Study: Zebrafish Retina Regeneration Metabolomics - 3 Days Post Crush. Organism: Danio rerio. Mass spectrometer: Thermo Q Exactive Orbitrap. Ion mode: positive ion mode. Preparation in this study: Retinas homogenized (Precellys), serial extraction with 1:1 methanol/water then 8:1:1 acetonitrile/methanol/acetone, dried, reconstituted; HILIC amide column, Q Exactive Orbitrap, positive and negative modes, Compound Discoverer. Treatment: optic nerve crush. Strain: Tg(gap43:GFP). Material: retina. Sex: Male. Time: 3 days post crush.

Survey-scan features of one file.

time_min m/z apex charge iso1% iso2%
5.98 247.140 1.7e5 - - -
5.98 171.074 1.7e5 - - -
6.00 227.114 9.8e5 - - -
6.00 196.097 6.0e5 - - -
6.00 249.034 3.2e5 - - -
6.00 144.048 2.4e5 - - -
6.00 164.930 2.2e5 - - -
6.00 268.051 1.9e5 - - -
6.00 282.142 1.6e5 - - -
6.00 305.108 1.4e5 - - -
6.01 265.112 1.7e6 - - -
6.01 130.086 1.7e6 - - -
6.01 261.144 7.3e5 - - -
6.01 175.108 3.6e5 - - -
6.01 128.071 3.1e5 - - -
6.01 283.126 2.8e5 - - -
6.01 197.090 1.4e5 - - -
6.03 109.076 1.5e6 - - -
6.03 122.071 6.3e5 - - -
6.03 138.105 3.0e5 - - -
6.05 263.074 2.1e6 1 9 -
6.05 272.062 1.6e6 - - -
6.05 266.054 4.7e5 - - -
6.05 303.155 3.1e5 - - -
6.05 152.068 2.6e5 - - -
6.05 340.049 2.5e5 - - -
6.05 125.986 2.2e5 - - -
6.05 112.076 2.1e5 - - -
6.05 89.108 2.1e5 - - -
6.05 106.087 1.6e5 - - -
6.05 182.092 1.6e5 - - -
6.05 288.036 1.4e5 - - -
6.05 224.014 1.4e5 - - -
6.06 335.095 1.4e6 1 13 -
6.06 351.069 3.3e5 - - -
6.06 229.095 3.0e5 - - -
6.06 110.072 2.9e5 - - -
6.06 279.048 1.9e5 - - -
6.08 167.079 2.6e6 1 7 -
6.08 109.076 1.6e6 - - -
6.08 139.100 6.0e5 - - -
6.08 259.129 5.7e5 - - -
6.08 187.051 5.2e5 - - -
6.08 269.116 3.2e5 - - -
6.08 166.086 2.9e5 - - -
6.08 214.090 1.5e5 - - -
6.08 174.112 1.3e5 - - -
6.08 230.150 1.3e5 - - -
6.10 221.095 1.9e6 1 9 -
6.10 144.982 1.0e6 - - -
6.10 226.119 9.6e5 1 10 -
6.10 304.144 3.3e5 - - -
6.10 247.129 3.1e5 - - -
6.10 243.077 2.5e5 - - -
6.10 267.164 2.2e5 - - -
6.10 263.098 1.3e5 - - -
6.10 266.962 1.3e5 - - -
6.12 271.151 2.9e6 1 11 -
6.12 114.066 2.1e6 - - -
6.12 241.116 2.0e6 - - -
6.12 110.027 1.7e6 - - -
6.12 215.114 1.1e6 - - -
6.12 153.991 1.1e6 - - -
6.12 219.134 1.0e6 1 10 -
6.12 145.097 7.9e5 - - -
6.12 201.016 7.8e5 - - -
6.12 244.980 6.3e5 - - -
6.12 203.139 3.9e5 - - -
6.12 282.142 3.9e5 - - -
6.12 138.100 3.9e5 - - -
6.12 194.102 3.7e5 - - -
6.12 142.948 3.1e5 - - -
6.12 260.160 2.9e5 - - -
6.12 220.118 2.9e5 - - -
6.12 178.107 2.5e5 - - -
6.12 297.148 2.2e5 - - -
6.12 245.149 2.1e5 - - -
6.12 181.139 1.8e5 - - -
6.12 246.145 1.7e5 - - -
6.12 206.055 1.6e5 - - -
6.13 276.144 2.9e6 - - -
6.13 134.019 2.7e6 - - -
6.13 212.103 2.5e6 - - -
6.13 157.097 1.8e6 - - -
6.13 397.165 1.7e6 1 15 5
6.13 156.077 8.6e5 - - -
6.13 222.998 8.6e5 - - -
6.13 146.980 5.0e5 - - -
6.13 165.069 4.3e5 - - -
6.13 176.103 3.5e5 - - -
6.13 268.127 3.2e5 - - -
6.13 98.024 2.5e5 - - -
6.13 342.156 1.9e5 - - -
6.13 298.097 1.8e5 - - -
6.13 182.129 1.8e5 - - -
6.15 176.040 1.5e6 - - -
6.15 91.059 1.1e6 - - -
6.15 138.122 8.8e5 - - -
6.15 237.134 8.0e5 - - -
6.15 292.175 5.6e5 - - -
6.15 233.175 1.6e5 - - -
6.15 116.107 1.6e5 - - -
6.15 333.300 1.6e5 - - -
6.15 305.268 1.5e5 - - -
6.17 155.062 2.0e6 - - -
6.17 438.179 1.3e6 - - -
6.17 155.056 6.2e5 - - -
6.19 417.201 7.6e5 - - -
6.19 247.165 6.7e5 - - -
6.19 87.718 3.3e5 - - -
6.19 300.120 3.1e5 - - -
6.19 278.269 2.1e5 - - -
6.20 87.079 2.8e6 - - -
6.20 72.056 2.6e6 - - -
6.20 115.050 1.8e6 - - -
6.20 146.121 6.0e5 - - -
6.20 656.354 5.8e5 - - -
6.20 189.123 5.7e5 - - -
6.20 789.520 4.3e5 - - -
6.20 87.723 3.9e5 - - -
6.20 87.723 3.3e5 - - -
6.20 217.129 2.7e5 - - -
6.20 432.171 2.5e5 - - -
6.20 993.432 2.3e5 - - -
6.20 342.131 2.2e5 - - -
6.22 367.218 1.3e6 - - -
6.22 87.056 9.0e5 - - -
6.22 286.125 4.0e5 - - -
6.22 301.102 3.9e5 - - -
6.22 87.720 3.3e5 - - -
6.22 131.069 3.3e5 - - -
6.22 156.113 2.5e5 - - -
6.22 128.072 2.5e5 - - -
6.22 121.966 2.5e5 - - -
6.24 678.336 1.9e6 1 38 -
6.24 809.406 1.8e6 1 26 -
6.24 789.488 4.3e5 - - -
6.24 87.719 3.0e5 - - -
6.26 307.110 1.8e6 - - -
6.26 438.179 1.6e6 - - -
6.26 158.118 6.7e5 - - -
6.26 137.051 6.7e5 - - -
6.26 172.133 6.1e5 - - -
6.26 150.128 5.8e5 - - -
6.26 164.143 3.7e5 - - -
6.26 184.133 3.0e5 - - -
6.27 189.134 7.8e5 - - -
6.27 242.113 3.8e5 - - -
6.27 87.723 1.7e5 - - -
6.29 351.138 1.3e6 - - -
6.29 187.108 6.4e5 - - -
6.29 93.045 2.3e5 - - -
6.29 789.507 2.0e5 - - -
6.29 367.143 2.0e5 - - -
6.29 304.248 2.0e5 - - -
6.29 206.147 1.6e5 - - -
6.31 439.131 2.6e6 1 19 -
6.31 82.053 2.3e6 - - -
6.31 184.073 1.3e6 - - -
6.31 79.022 1.2e6 - - -
6.31 81.045 9.8e5 - - -
6.31 157.080 9.6e5 - - -
6.31 159.076 7.3e5 - - -
6.31 138.066 6.9e5 - - -
6.31 221.066 6.2e5 - - -
6.31 153.089 6.0e5 - - -
6.31 94.053 5.3e5 - - -
6.31 140.058 3.1e5 - - -
6.31 258.025 3.1e5 - - -
6.31 111.069 2.4e5 - - -
6.31 136.087 1.9e5 - - -
6.31 418.146 1.9e5 - - -
6.31 81.044 1.9e5 - - -
6.31 197.209 1.7e5 - - -
6.31 144.048 1.5e5 - - -
6.31 165.112 1.4e5 - - -
6.31 87.092 1.3e5 - - -
6.33 461.113 2.5e6 1 18 -
6.33 95.061 1.1e6 - - -
6.33 680.175 7.5e5 - - -
6.33 160.048 5.2e5 - - -
6.33 228.116 5.0e5 - - -
6.33 93.045 3.1e5 - - -
6.33 477.087 3.1e5 - - -
6.33 455.096 2.9e5 - - -
6.33 154.097 2.8e5 - - -
6.33 314.084 2.5e5 - - -
6.33 385.219 2.4e5 - - -
6.33 513.157 2.0e5 - - -
6.33 455.105 2.0e5 - - -
6.33 172.097 1.9e5 - - -
6.34 242.051 2.9e6 1 8 -
6.34 102.055 9.4e5 - - -
6.34 143.082 7.3e5 - - -
6.34 217.191 1.9e5 - - -
6.34 112.087 1.4e5 - - -
6.34 153.079 1.4e5 - - -
6.36 115.123 2.5e5 - - -
6.36 235.137 1.9e5 - - -
6.36 270.064 1.7e5 - - -
6.36 247.227 1.6e5 - - -
6.38 214.101 2.6e6 1 10 5
6.38 162.108 1.5e6 1 20 -
6.38 164.029 7.4e5 - - -
6.38 150.103 2.8e5 - - -
6.38 288.074 2.2e5 - - -
6.40 129.066 1.8e6 - - -
6.40 197.090 6.3e5 - - -
6.40 183.043 5.2e5 - - -
6.40 205.118 3.7e5 - - -
6.40 310.056 2.5e5 - - -
6.40 410.897 1.7e5 - - -
6.40 206.067 1.4e5 - - -
6.41 135.102 2.9e6 - - -
6.41 162.117 1.2e6 - - -
6.41 236.113 9.7e5 - - -
6.41 406.132 9.6e5 - - -
6.41 244.075 5.3e5 - - -
6.41 276.084 4.9e5 - - -
6.41 144.102 4.5e5 - - -
6.41 184.094 4.4e5 - - -
6.41 178.946 3.8e5 - - -
6.41 338.058 3.3e5 - - -
6.41 218.084 2.1e5 - - -
6.41 300.084 2.0e5 - - -
6.41 214.064 2.0e5 - - -
6.41 121.966 1.8e5 - - -
6.41 276.922 1.6e5 - - -
6.41 142.047 1.6e5 - - -
6.41 179.074 1.3e5 - - -
6.41 218.102 1.3e5 - - -
6.43 247.129 1.9e6 1 13 -
6.43 327.130 1.7e6 1 12 -
6.43 291.021 1.2e6 - - -
6.43 134.081 1.0e6 - - -
6.43 216.080 8.4e5 - - -
6.43 269.161 8.3e5 1 15 -
6.43 224.113 7.3e5 - - -
6.43 316.077 6.6e5 - - -
6.43 297.111 6.5e5 - - -
6.43 162.091 6.4e5 - - -
6.43 162.057 5.8e5 - - -
6.43 162.118 5.5e5 - - -
6.43 294.095 5.4e5 - - -
6.43 162.134 5.2e5 - - -
6.43 243.145 5.0e5 - - -
6.43 255.095 4.0e5 - - -
6.43 176.103 3.8e5 - - -
6.43 112.076 3.2e5 - - -
6.43 168.096 2.9e5 - - -
6.43 186.107 2.8e5 - - -
6.43 332.193 2.5e5 - - -
6.43 98.985 2.4e5 - - -
6.43 208.089 2.4e5 - - -
6.43 402.930 2.3e5 - - -
6.43 276.138 2.2e5 - - -
6.43 280.139 2.0e5 - - -
6.43 348.070 1.3e5 - - -
6.45 74.061 2.0e6 - - -
6.45 290.938 1.8e6 - - -
6.45 104.071 1.5e6 - - -
6.45 164.119 1.3e6 - - -
6.45 127.050 1.0e6 - - -
6.45 144.982 1.0e6 - - -
6.45 133.074 8.3e5 - - -
6.45 268.956 8.2e5 - - -
6.45 179.048 8.0e5 - - -
6.45 230.133 7.6e5 - - -
6.45 361.198 6.2e5 - - -
6.45 162.106 5.2e5 - - -
6.45 162.091 4.0e5 - - -
6.45 187.108 4.0e5 - - -
6.45 103.039 4.0e5 - - -
6.45 228.098 3.8e5 - - -
6.45 83.061 3.7e5 - - -
6.45 170.096 3.7e5 - - -
6.45 279.101 3.3e5 - - -
6.45 275.160 3.0e5 - - -
6.45 134.982 2.7e5 - - -
6.45 130.063 2.6e5 - - -
6.45 374.105 2.4e5 - - -
6.45 172.938 2.4e5 - - -
6.45 256.129 2.2e5 - - -
6.45 472.033 2.1e5 - - -
6.45 122.081 1.9e5 - - -
6.45 174.087 1.7e5 - - -
6.45 208.118 1.6e5 - - -
6.45 196.108 1.5e5 - - -
6.45 284.160 1.4e5 - - -
6.45 106.087 1.4e5 - - -
6.47 176.128 2.8e6 1 9 -
6.47 311.123 1.1e6 - - -
6.47 79.022 1.1e6 - - -
6.47 213.123 1.0e6 1 11 -
6.47 424.912 8.2e5 - - -
6.47 306.195 7.9e5 - - -
6.47 260.160 5.1e5 - - -
6.47 164.092 4.3e5 - - -
6.47 206.102 3.5e5 - - -
6.47 124.938 3.3e5 - - -
6.47 206.055 3.1e5 - - -
6.47 332.095 2.8e5 - - -
6.47 148.060 2.7e5 - - -
6.47 134.027 2.6e5 - - -
6.47 558.887 2.4e5 - - -
6.47 288.184 1.9e5 - - -
6.47 344.058 1.9e5 - - -
6.47 306.912 1.8e5 - - -
6.47 206.139 1.8e5 - - -
6.47 127.123 1.6e5 - - -
6.47 322.066 1.4e5 - - -
6.47 137.046 1.4e5 - - -
6.47 278.269 1.3e5 - - -
6.48 381.079 2.0e6 - - -
6.48 116.071 1.2e6 - - -
6.48 217.118 9.6e5 - - -
6.48 113.000 9.3e5 - - -
6.48 190.107 6.8e5 - - -
6.48 183.074 5.9e5 - - -
6.48 174.112 3.9e5 - - -
6.48 377.145 2.2e5 - - -
6.48 172.106 1.9e5 - - -
6.48 181.139 1.6e5 - - -
6.50 360.150 2.6e6 - - -
6.50 418.155 2.2e6 - - -
6.50 499.080 1.8e6 - - -
6.50 144.065 1.2e6 - - -
6.50 325.113 1.2e6 - - -
6.50 234.084 7.4e5 - - -
6.50 145.050 3.8e5 - - -
6.50 226.119 3.7e5 - - -
6.50 163.060 3.2e5 - - -
6.50 85.029 3.0e5 - - -
6.50 322.295 1.4e5 - - -
6.52 113.108 1.6e6 1 6 -
6.52 182.081 3.8e5 - - -
6.54 124.087 2.0e6 - - -
6.54 485.120 4.8e5 - - -
6.54 390.041 4.3e5 - - -
6.54 167.105 4.0e5 - - -
6.54 502.034 2.5e5 - - -
6.54 212.432 2.3e5 - - -
6.54 199.144 2.0e5 - - -
6.54 139.112 1.4e5 - - -
6.55 153.066 1.5e6 - - -
6.55 445.180 1.1e6 - - -
6.55 467.162 1.1e6 - - -
6.55 368.059 9.3e5 - - -
6.55 170.092 8.8e5 - - -
6.55 256.066 8.6e5 - - -
6.55 81.045 8.4e5 - - -
6.55 423.198 7.4e5 - - -
6.55 68.050 7.4e5 - - -
6.55 194.092 5.7e5 - - -
6.55 261.144 5.5e5 - - -
6.55 154.073 3.3e5 - - -
6.55 169.116 3.2e5 - - -
6.55 97.072 2.7e5 - - -
6.55 94.053 2.4e5 - - -
6.55 74.024 2.3e5 - - -
6.55 487.119 1.9e5 - - -
6.55 110.080 1.7e5 - - -
6.57 402.136 4.7e5 - - -
6.57 315.051 4.2e5 - - -
6.57 235.066 2.1e5 - - -
6.57 97.076 1.7e5 - - -
6.57 87.721 1.6e5 - - -
6.57 789.513 1.6e5 - - -
6.59 170.117 3.0e6 1 9 -
6.59 152.032 2.9e6 - - -
6.59 789.490 2.3e5 - - -
6.59 330.129 2.2e5 - - -
6.59 197.053 2.1e5 - - -
6.59 87.718 2.0e5 - - -
6.59 317.049 2.0e5 - - -
6.59 91.866 1.4e5 - - -
6.59 178.035 1.4e5 - - -
6.61 360.150 2.5e6 1 19 -
6.61 175.071 2.0e6 - - -
6.61 158.118 1.8e6 1 11 -
6.61 109.076 1.6e6 - - -
6.61 325.113 1.1e6 - - -
6.61 152.074 6.1e5 - - -
6.61 174.076 3.5e5 - - -
6.61 407.111 2.7e5 - - -
6.62 511.174 3.0e6 1 24 -
6.62 707.221 2.7e6 1 26 -
6.62 148.073 2.6e6 1 6 -
6.62 357.134 2.6e6 1 15 -
6.62 499.080 2.0e6 - - -
6.62 213.085 1.8e6 - - -
6.62 381.079 1.6e6 - - -
6.62 533.156 4.6e5 - - -
6.62 367.109 4.3e5 - - -
6.62 157.097 3.9e5 - - -
6.62 277.176 3.8e5 - - -
6.62 485.064 3.5e5 - - -
6.62 173.092 3.3e5 - - -
6.62 115.087 2.6e5 - - -
6.62 451.176 2.5e5 - - -
